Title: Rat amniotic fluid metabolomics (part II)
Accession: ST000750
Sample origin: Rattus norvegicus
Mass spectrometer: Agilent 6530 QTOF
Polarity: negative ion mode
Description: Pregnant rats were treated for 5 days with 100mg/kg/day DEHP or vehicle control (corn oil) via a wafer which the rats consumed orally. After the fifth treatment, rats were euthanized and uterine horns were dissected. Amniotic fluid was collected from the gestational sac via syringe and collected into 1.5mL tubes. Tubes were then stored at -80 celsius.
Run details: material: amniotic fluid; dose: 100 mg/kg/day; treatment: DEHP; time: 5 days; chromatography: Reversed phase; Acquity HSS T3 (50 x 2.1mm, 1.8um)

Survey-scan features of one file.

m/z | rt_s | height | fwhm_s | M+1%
202.073 | 86 | 1.3e3 | 10 | -
142.051 | 86 | 1.2e3 | 5 | -
285.070 | 86 | 1.2e3 | 4 | -
401.053 | 86 | 1.0e3 | 5 | -
400.112 | 86 | 2.9e3 | 5 | -
242.100 | 86 | 2.2e3 | 12 | -
238.050 | 86 | 1.7e3 | 7 | -
325.064 | 86 | 1.5e3 | 3 | -
292.931 | 86 | 1.1e3 | 10 | -
239.014 | 86 | 1.1e3 | 3 | -
129.020 | 87 | 4.1e3 | 5 | -
173.009 | 87 | 3.5e3 | 6 | -
257.079 | 87 | 2.6e3 | 6 | -
293.055 | 87 | 2.1e3 | 5 | -
194.927 | 87 | 2.1e3 | 19 | -
403.105 | 87 | 1.7e3 | 11 | -
401.125 | 87 | 1.2e3 | 8 | -
166.060 | 87 | 1.1e3 | 10 | -
192.022 | 87 | 1.0e3 | 12 | -
250.031 | 87 | 4.9e3 | 14 | -
436.240 | 87 | 1.9e3 | 10 | -
164.835 | 87 | 1.9e3 | 14 | -
352.073 | 87 | 1.8e3 | 9 | -
270.077 | 87 | 1.7e3 | 6 | -
256.956 | 87 | 1.3e3 | 11 | -
319.031 | 87 | 1.2e3 | 4 | -
290.930 | 87 | 1.1e3 | 6 | -
306.080 | 87 | 1.1e3 | 6 | -
292.927 | 87 | 1.1e3 | 7 | -
335.094 | 87 | 1.1e3 | 8 | -
143.035 | 87 | 1.0e3 | 9 | -
177.033 | 87 | 9.8e2 | 9 | -
341.120 | 87 | 9.5e2 | 6 | -
225.060 | 88 | 3.9e3 | 13 | -
377.151 | 88 | 2.8e3 | 11 | -
402.110 | 88 | 2.2e3 | 9 | -
352.077 | 88 | 1.6e3 | 8 | -
254.951 | 88 | 1.4e3 | 8 | -
334.049 | 88 | 1.4e3 | 13 | -
228.072 | 88 | 1.3e3 | 4 | -
445.187 | 88 | 4.4e3 | 9 | -
257.957 | 88 | 4.2e3 | 11 | 17
265.988 | 88 | 4.1e3 | 11 | -
361.106 | 88 | 3.9e3 | 11 | -
383.110 | 88 | 2.2e3 | 7 | -
483.162 | 88 | 1.7e3 | 9 | -
574.286 | 88 | 1.6e3 | 9 | -
452.210 | 88 | 1.3e3 | 10 | -
317.022 | 88 | 1.3e3 | 5 | -
256.115 | 89 | 4.8e3 | 15 | -
145.056 | 89 | 4.2e3 | 9 | -
350.071 | 89 | 2.8e3 | 10 | -
88.041 | 89 | 2.1e3 | 4 | -
318.018 | 89 | 1.7e3 | 8 | -
418.139 | 89 | 1.6e3 | 14 | -
73.030 | 89 | 1.6e3 | 5 | -
375.167 | 89 | 1.3e3 | 10 | -
207.048 | 89 | 1.3e3 | 4 | -
482.165 | 89 | 1.3e3 | 9 | -
419.078 | 89 | 1.1e3 | 5 | -
547.531 | 89 | 9.6e2 | 3 | -
130.958 | 89 | 9.3e2 | 17 | -
397.091 | 89 | 9.2e2 | 4 | -
338.181 | 89 | 4.1e3 | 5 | -
245.062 | 89 | 3.1e3 | 10 | -
305.050 | 89 | 2.3e3 | 12 | -
252.020 | 89 | 1.0e3 | 10 | -
215.161 | 89 | 9.5e2 | 6 | -
227.019 | 89 | 9.5e2 | 3 | -
318.086 | 90 | 2.7e3 | 7 | -
304.085 | 90 | 2.4e3 | 12 | -
120.013 | 90 | 2.1e3 | 12 | -
201.059 | 90 | 1.9e3 | 7 | -
283.102 | 90 | 1.7e3 | 11 | -
311.147 | 90 | 1.6e3 | 7 | -
292.075 | 90 | 1.5e3 | 9 | -
333.053 | 90 | 1.4e3 | 11 | -
283.260 | 90 | 9.9e2 | 7 | -
149.043 | 90 | 3.5e3 | 11 | -
140.987 | 90 | 1.8e3 | 19 | -
162.042 | 90 | 1.7e3 | 8 | -
220.993 | 90 | 1.0e3 | 9 | -
413.120 | 91 | 2.1e3 | 9 | 25
174.076 | 91 | 2.0e3 | 5 | -
487.195 | 91 | 1.3e3 | 9 | -
195.050 | 91 | 2.7e3 | 13 | 18
328.034 | 91 | 1.5e3 | 17 | -
239.015 | 91 | 1.0e3 | 9 | -
148.051 | 91 | 1.0e3 | 3 | -
176.091 | 92 | 1.4e3 | 10 | -
246.059 | 92 | 1.2e3 | 4 | -
228.068 | 92 | 1.2e3 | 5 | -
481.163 | 92 | 4.5e3 | 9 | -
205.036 | 92 | 4.1e3 | 4 | -
312.008 | 92 | 1.9e3 | 14 | -
267.986 | 92 | 1.4e3 | 11 | -
276.017 | 92 | 1.4e3 | 8 | -
404.109 | 92 | 1.4e3 | 10 | -
261.180 | 92 | 1.2e3 | 9 | -
498.209 | 92 | 1.1e3 | 10 | -
412.062 | 92 | 1.1e3 | 12 | -
266.058 | 93 | 4.9e3 | 14 | -
351.148 | 93 | 3.8e3 | 11 | 23
446.192 | 93 | 1.9e3 | 10 | 27
419.137 | 93 | 1.5e3 | 12 | -
430.222 | 93 | 1.4e3 | 11 | -
118.050 | 93 | 1.3e3 | 11 | -
159.031 | 93 | 1.1e3 | 4 | -
306.075 | 93 | 1.0e3 | 4 | -
345.134 | 93 | 4.9e3 | 10 | 18
240.063 | 93 | 3.2e3 | 5 | 13
353.075 | 93 | 2.2e3 | 10 | -
205.085 | 93 | 2.2e3 | 5 | -
132.092 | 93 | 1.6e3 | 9 | -
406.106 | 93 | 1.6e3 | 11 | -
967.005 | 93 | 1.2e3 | 52 | -
333.988 | 93 | 9.9e2 | 14 | -
317.026 | 93 | 9.4e2 | 5 | -
360.100 | 94 | 1.9e3 | 11 | -
247.041 | 94 | 1.4e3 | 4 | -
214.071 | 94 | 1.2e3 | 6 | -
183.037 | 94 | 1.0e3 | 8 | -
403.170 | 94 | 9.6e2 | 7 | -
111.017 | 94 | 9.6e2 | 9 | -
148.061 | 94 | 1.4e3 | 4 | -
59.014 | 94 | 1.1e3 | 5 | -
324.101 | 95 | 1.6e3 | 14 | -
312.006 | 95 | 1.3e3 | 5 | -
199.029 | 95 | 1.4e3 | 4 | -
133.051 | 95 | 1.3e3 | 4 | -
162.996 | 96 | 1.9e3 | 6 | -
160.061 | 96 | 1.2e3 | 5 | -
208.970 | 98 | 2.1e3 | 4 | -
197.044 | 98 | 1.9e3 | 2 | -
317.098 | 98 | 3.8e3 | 7 | -
204.085 | 98 | 1.5e3 | 2 | -
142.050 | 99 | 1.8e3 | 4 | -
248.967 | 99 | 1.3e3 | 15 | -
248.898 | 99 | 9.5e2 | 6 | -
238.887 | 99 | 1.3e3 | 15 | -
201.037 | 99 | 1.2e3 | 6 | -
187.025 | 99 | 1.2e3 | 3 | -
197.047 | 100 | 2.7e3 | 3 | -
208.973 | 100 | 2.6e3 | 11 | -
128.053 | 100 | 2.5e3 | 10 | -
331.114 | 100 | 2.4e3 | 13 | 18
203.056 | 100 | 1.8e3 | 3 | -
102.956 | 100 | 1.5e3 | 24 | -
232.926 | 100 | 1.1e3 | 6 | -
226.918 | 100 | 2.1e3 | 12 | -
178.978 | 101 | 9.9e2 | 8 | -
166.928 | 102 | 1.0e3 | 4 | -
248.901 | 102 | 1.0e3 | 7 | -
186.929 | 103 | 2.2e3 | 27 | -
218.984 | 103 | 1.4e3 | 8 | -
257.073 | 103 | 1.2e3 | 4 | -
325.032 | 103 | 9.5e2 | 6 | -
180.908 | 103 | 9.4e2 | 9 | -
232.996 | 103 | 1.3e3 | 8 | -
215.040 | 104 | 3.6e3 | 6 | -
357.119 | 104 | 1.2e3 | 7 | -
87.009 | 104 | 1.6e3 | 7 | -
232.999 | 105 | 1.7e3 | 4 | -
229.069 | 105 | 1.7e3 | 4 | -
162.996 | 105 | 1.3e3 | 8 | -
213.039 | 105 | 1.2e3 | 5 | -
412.147 | 105 | 5.0e3 | 5 | -
219.077 | 105 | 2.0e3 | 11 | -
380.082 | 105 | 1.1e3 | 5 | -
127.040 | 105 | 1.1e3 | 6 | -
305.062 | 106 | 2.4e3 | 6 | -
286.072 | 106 | 2.2e3 | 4 | -
429.137 | 107 | 1.5e3 | 4 | -
203.010 | 107 | 1.5e3 | 7 | -
328.087 | 107 | 1.1e3 | 6 | -
282.082 | 108 | 9.8e2 | 8 | -
335.062 | 108 | 2.3e3 | 9 | -
325.032 | 108 | 1.9e3 | 2 | -
365.042 | 108 | 1.5e3 | 8 | -
428.129 | 109 | 4.9e3 | 3 | -
144.066 | 109 | 3.7e3 | 6 | -
450.107 | 109 | 1.7e3 | 4 | -
365.039 | 109 | 1.5e3 | 6 | -
387.023 | 109 | 1.4e3 | 5 | -
287.975 | 109 | 1.2e3 | 4 | -
328.082 | 109 | 1.1e3 | 4 | -
289.915 | 109 | 1.0e3 | 7 | -
403.038 | 109 | 9.2e2 | 8 | -
305.048 | 109 | 2.4e3 | 3 | -
215.034 | 109 | 2.0e3 | 4 | -
249.940 | 109 | 1.8e3 | 6 | -
401.036 | 109 | 1.5e3 | 6 | -
218.998 | 109 | 1.4e3 | 4 | -
526.111 | 109 | 1.1e3 | 4 | -
286.913 | 109 | 1.0e3 | 4 | -
219.999 | 110 | 4.3e3 | 7 | -
290.001 | 110 | 4.1e3 | 7 | -
411.059 | 110 | 2.7e3 | 6 | -
285.984 | 110 | 2.2e3 | 4 | -
536.064 | 110 | 1.7e3 | 5 | -
